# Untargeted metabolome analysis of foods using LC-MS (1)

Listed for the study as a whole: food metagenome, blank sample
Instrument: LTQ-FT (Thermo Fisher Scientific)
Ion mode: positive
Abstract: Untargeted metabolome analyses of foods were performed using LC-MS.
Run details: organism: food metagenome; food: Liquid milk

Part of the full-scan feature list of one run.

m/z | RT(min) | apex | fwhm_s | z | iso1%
892.546 | 101.89 | 7.6e3 | 150 | - | -
599.501 | 101.89 | 4.8e3 | 38 | - | -
253.086 | 101.93 | 8.8e3 | 188 | - | -
1147.324 | 101.93 | 7.9e3 | 35 | - | -
687.546 | 101.93 | 7.8e3 | 42 | - | -
744.454 | 101.93 | 4.6e3 | 22 | - | -
612.368 | 101.93 | 4.4e3 | 46 | - | -
1073.312 | 101.97 | 2.9e4 | 96 | - | -
663.447 | 101.97 | 8.2e3 | 27 | - | -
345.282 | 101.97 | 5.7e3 | 32 | - | -
399.309 | 102.04 | 3.4e4 | 15 | - | -
1014.852 | 102.04 | 1.2e4 | 31 | - | -
561.193 | 102.04 | 9.9e3 | 122 | - | -
738.572 | 102.04 | 9.2e3 | 153 | - | -
955.855 | 102.04 | 8.3e3 | 29 | - | -
1264.122 | 102.04 | 8.0e3 | 24 | - | -
520.713 | 102.04 | 5.7e3 | 132 | - | -
428.247 | 102.04 | 5.3e3 | 26 | - | -
968.832 | 102.04 | 4.3e3 | 34 | - | -
331.284 | 102.11 | 6.0e4 | 16 | - | -
313.273 | 102.11 | 5.7e4 | 16 | - | -
951.837 | 102.11 | 4.2e4 | 34 | 1 | 72
1250.135 | 102.11 | 3.5e4 | 16 | 1 | 95
703.536 | 102.11 | 2.6e4 | 22 | 1 | 59
997.803 | 102.11 | 2.3e4 | 16 | - | -
701.561 | 102.11 | 1.8e4 | 22 | - | -
685.524 | 102.11 | 1.8e4 | 24 | - | -
1265.138 | 102.11 | 1.1e4 | 27 | 1 | 58
614.738 | 102.11 | 1.1e4 | 158 | - | -
959.673 | 102.11 | 9.1e3 | 48 | - | -
747.088 | 102.11 | 8.9e3 | 68 | - | -
969.831 | 102.11 | 6.8e3 | 18 | - | -
445.288 | 102.11 | 6.3e3 | 22 | - | -
655.532 | 102.11 | 5.0e3 | 49 | - | -
640.558 | 102.17 | 3.2e4 | 91 | 1 | 54
198.185 | 102.17 | 1.8e4 | 192 | - | -
788.612 | 102.17 | 9.7e3 | 96 | - | -
1013.854 | 102.17 | 7.9e3 | 26 | - | -
675.750 | 102.17 | 6.4e3 | 23 | - | -
615.789 | 102.17 | 5.8e3 | 54 | - | -
